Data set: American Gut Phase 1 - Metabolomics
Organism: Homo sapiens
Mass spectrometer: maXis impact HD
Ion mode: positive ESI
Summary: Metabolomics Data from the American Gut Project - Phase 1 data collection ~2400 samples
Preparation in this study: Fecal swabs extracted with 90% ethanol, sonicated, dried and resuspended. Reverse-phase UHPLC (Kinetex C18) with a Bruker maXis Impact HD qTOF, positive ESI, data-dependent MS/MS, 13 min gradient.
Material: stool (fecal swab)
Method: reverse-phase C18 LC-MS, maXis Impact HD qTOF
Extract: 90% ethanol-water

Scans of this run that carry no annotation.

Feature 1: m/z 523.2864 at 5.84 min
[93.0723, 12],
[109.1036, 11],
[119.0887, 13],
[147.1223, 15],
[203.1791, 37],
[323.2256, 11],
[343.2247, 20],
[345.2081, 18],
[403.2411, 24],
[405.2281, 29],
[443.2647, 22],
[463.2613, 15],
[465.2454, 38],
[523.2844, 100]

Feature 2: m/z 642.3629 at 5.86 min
[152.0732, 17],
[188.0960, 29],
[206.1030, 25],
[339.2896, 87],
[340.2976, 28],
[371.1684, 14],
[558.3159, 27],
[606.3412, 50],
[624.3563, 23],
[639.3315, 14],
[639.3802, 15],
[639.4619, 15],
[640.3242, 16],
[642.3654, 100]

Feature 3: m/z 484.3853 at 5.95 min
[83.0877, 7],
[89.0619, 53],
[133.0873, 56],
[141.1640, 7],
[177.1149, 12],
[221.1374, 6],
[273.2416, 6],
[313.2757, 4],
[327.1993, 36],
[328.2032, 10],
[340.3003, 8],
[467.3580, 100],
[468.3600, 28],
[484.3826, 69]

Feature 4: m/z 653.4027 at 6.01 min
[93.0722, 3],
[124.0890, 3],
[157.0334, 3],
[177.1135, 5],
[199.1234, 3],
[265.8497, 3],
[295.1705, 4],
[346.1842, 3],
[536.1897, 3],
[553.3507, 13],
[650.4067, 10],
[651.3397, 7],
[651.4153, 4],
[653.4013, 100]

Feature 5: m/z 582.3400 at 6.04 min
[81.0715, 4],
[94.0672, 5],
[112.0787, 18],
[133.0891, 9],
[154.0872, 51],
[155.0858, 5],
[172.0991, 100],
[173.0986, 7],
[177.1150, 5],
[190.1110, 14],
[313.2765, 33],
[314.2762, 10],
[564.3290, 11],
[582.3410, 82]

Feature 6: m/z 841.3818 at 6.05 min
[159.1152, 5],
[279.2143, 17],
[339.2309, 5],
[421.2378, 5],
[481.2529, 5],
[502.2895, 11],
[503.2856, 5],
[661.3141, 5],
[721.3365, 11],
[781.3614, 21],
[782.3676, 14],
[839.3989, 17],
[839.4325, 15],
[841.3839, 100]

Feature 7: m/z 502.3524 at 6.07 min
[119.0870, 2],
[120.0808, 2],
[123.1165, 2],
[133.0874, 3],
[145.1025, 3],
[148.0771, 3],
[149.1304, 2],
[155.0842, 2],
[161.1369, 2],
[279.1537, 2],
[415.1790, 4],
[433.1954, 3],
[456.2018, 2],
[502.3517, 100]

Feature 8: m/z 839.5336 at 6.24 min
[89.0614, 2],
[133.0871, 3],
[177.1124, 1],
[221.1399, 2],
[227.2022, 6],
[228.2047, 3],
[247.2059, 1],
[835.5298, 6],
[835.5812, 5],
[836.0256, 3],
[836.5820, 3],
[837.5030, 17],
[838.0038, 14],
[839.5336, 100]

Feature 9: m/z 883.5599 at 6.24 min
[89.0607, 1],
[133.0887, 2],
[227.2021, 9],
[228.2056, 4],
[683.3826, 1],
[879.6079, 4],
[880.0464, 1],
[880.5560, 1],
[880.6113, 2],
[881.4100, 1],
[881.5300, 6],
[882.0309, 5],
[883.5598, 100]

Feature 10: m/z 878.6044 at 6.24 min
[89.0622, 10],
[133.0875, 10],
[177.1126, 6],
[221.1392, 2],
[227.2017, 100],
[228.2042, 15],
[861.5766, 3],
[876.5647, 3],
[877.0753, 3],
[878.6048, 51]

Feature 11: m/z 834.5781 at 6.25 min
[87.0468, 2],
[89.0614, 9],
[133.0872, 12],
[177.1135, 8],
[227.2019, 100],
[228.2054, 14],
[247.2079, 2],
[291.2328, 3],
[817.5540, 5],
[832.5443, 6],
[833.0448, 5],
[834.5790, 57]

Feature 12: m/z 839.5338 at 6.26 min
[89.0621, 1],
[133.0876, 1],
[177.1136, 1],
[227.2014, 5],
[228.2052, 3],
[229.2077, 1],
[639.3542, 1],
[835.5789, 5],
[836.0285, 1],
[836.5829, 3],
[837.5036, 4],
[837.5751, 1],
[838.0026, 4],
[839.5333, 100]

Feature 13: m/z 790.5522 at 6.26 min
[89.0615, 10],
[133.0874, 12],
[177.1133, 5],
[227.2016, 100],
[228.2051, 15],
[291.2328, 2],
[595.3240, 2],
[773.5242, 5],
[774.5314, 2],
[788.5175, 5],
[789.0207, 3],
[790.5516, 60]

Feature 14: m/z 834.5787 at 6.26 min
[89.0617, 9],
[133.0869, 10],
[177.1130, 4],
[227.2020, 100],
[228.2048, 15],
[817.5516, 3],
[832.5433, 2],
[833.0487, 3],
[834.5780, 54]

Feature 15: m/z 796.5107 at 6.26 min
[89.0617, 2],
[133.0877, 2],
[177.1133, 1],
[227.2030, 2],
[228.2053, 2],
[595.3309, 3],
[792.5585, 2],
[793.4749, 11],
[793.9771, 9],
[794.4785, 5],
[794.9802, 2],
[796.5112, 100]

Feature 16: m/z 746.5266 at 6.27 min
[89.0618, 8],
[133.0872, 12],
[177.1129, 5],
[221.1404, 3],
[227.2018, 100],
[228.2052, 15],
[729.5010, 11],
[730.5028, 5],
[744.4957, 4],
[744.9962, 3],
[746.5267, 94]

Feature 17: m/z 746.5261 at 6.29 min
[89.0618, 6],
[133.0867, 9],
[177.1151, 4],
[227.2015, 100],
[228.2046, 15],
[685.4742, 3],
[729.4983, 7],
[730.5074, 2],
[746.5264, 52]

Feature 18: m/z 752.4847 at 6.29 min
[89.0614, 2],
[133.0873, 2],
[177.1147, 1],
[221.1402, 2],
[227.2004, 3],
[228.2046, 2],
[551.3033, 3],
[749.4545, 4],
[749.9517, 4],
[750.4558, 2],
[752.4842, 100]

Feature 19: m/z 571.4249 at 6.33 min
[89.0623, 4],
[133.0869, 4],
[177.1131, 3],
[227.2015, 100],
[228.2050, 15],
[553.3953, 14],
[554.3992, 4],
[571.4257, 9]

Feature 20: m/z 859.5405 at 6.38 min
[89.0608, 1],
[133.0865, 1],
[135.0948, 1],
[177.1140, 2],
[243.1252, 1],
[292.2310, 1],
[523.2668, 1],
[773.4388, 2],
[855.5879, 8],
[856.5897, 3],
[857.0390, 1],
[857.5355, 1],
[857.5928, 1],
[859.5389, 100]

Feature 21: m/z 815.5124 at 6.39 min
[89.0625, 2],
[133.0879, 2],
[175.0981, 1],
[247.2090, 2],
[729.4025, 3],
[811.3973, 2],
[811.4466, 1],
[811.5601, 4],
[811.9985, 2],
[812.4030, 2],
[812.5545, 3],
[813.0049, 2],
[813.5490, 2],
[815.5120, 100]

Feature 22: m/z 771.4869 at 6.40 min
[89.0615, 3],
[133.0870, 2],
[177.1141, 2],
[247.2047, 1],
[291.2305, 1],
[331.1742, 1],
[685.3763, 2],
[686.3823, 1],
[767.5355, 3],
[768.4799, 1],
[768.5444, 2],
[768.9875, 2],
[769.4814, 1],
[771.4853, 100]

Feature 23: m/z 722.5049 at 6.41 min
[87.0461, 8],
[89.0621, 21],
[121.0671, 6],
[133.0863, 26],
[247.2067, 13],
[291.2324, 11],
[425.2667, 7],
[485.2942, 10],
[605.3347, 12],
[665.3494, 16],
[705.4824, 10],
[719.4891, 7],
[720.4213, 9],
[722.5056, 100]

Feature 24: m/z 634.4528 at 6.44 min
[85.1043, 7],
[89.0619, 11],
[121.0668, 8],
[121.1008, 6],
[133.0867, 28],
[149.0963, 6],
[165.0941, 7],
[177.1127, 11],
[247.2090, 12],
[291.2320, 19],
[558.3333, 6],
[579.3160, 8],
[617.4271, 25],
[634.4520, 100]

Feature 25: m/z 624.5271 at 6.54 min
[323.2566, 100],
[324.2597, 19],
[325.2635, 3],
[622.0285, 26]

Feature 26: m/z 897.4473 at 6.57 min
[455.3319, 3],
[537.3190, 3],
[597.3358, 4],
[657.3604, 6],
[717.3811, 5],
[718.3884, 4],
[777.4083, 7],
[835.4404, 3],
[837.4141, 15],
[838.4357, 4],
[894.5351, 5],
[895.4675, 21],
[895.5363, 7],
[897.4467, 100]

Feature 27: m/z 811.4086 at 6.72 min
[89.0614, 5],
[185.1353, 4],
[451.2920, 6],
[571.3336, 8],
[631.3425, 4],
[691.3730, 9],
[749.4056, 5],
[751.3862, 19],
[752.3912, 13],
[807.4192, 4],
[807.5187, 4],
[807.5568, 5],
[809.4246, 21],
[811.4063, 100]

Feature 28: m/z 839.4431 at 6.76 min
[117.0735, 5],
[133.0875, 5],
[227.2024, 6],
[228.2057, 4],
[539.3370, 10],
[599.3498, 10],
[657.3993, 7],
[659.3770, 10],
[719.3998, 13],
[779.4127, 12],
[780.4182, 7],
[835.4426, 5],
[837.4584, 28],
[839.4383, 100]

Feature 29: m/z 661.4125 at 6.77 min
[89.0595, 6],
[133.0885, 14],
[155.1023, 3],
[177.1161, 6],
[187.1474, 4],
[215.1782, 4],
[227.2017, 8],
[286.2629, 3],
[461.2384, 3],
[585.3653, 5],
[658.8950, 3],
[659.3873, 5],
[659.4612, 4],
[661.4136, 100]

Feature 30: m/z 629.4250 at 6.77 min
[87.0499, 5],
[89.0613, 6],
[133.0864, 10],
[173.1437, 6],
[221.1386, 4],
[227.2014, 4],
[331.2595, 4],
[361.7114, 4],
[363.1801, 4],
[626.3668, 4],
[626.4019, 4],
[627.3706, 6],
[627.4229, 6],
[629.4225, 100]
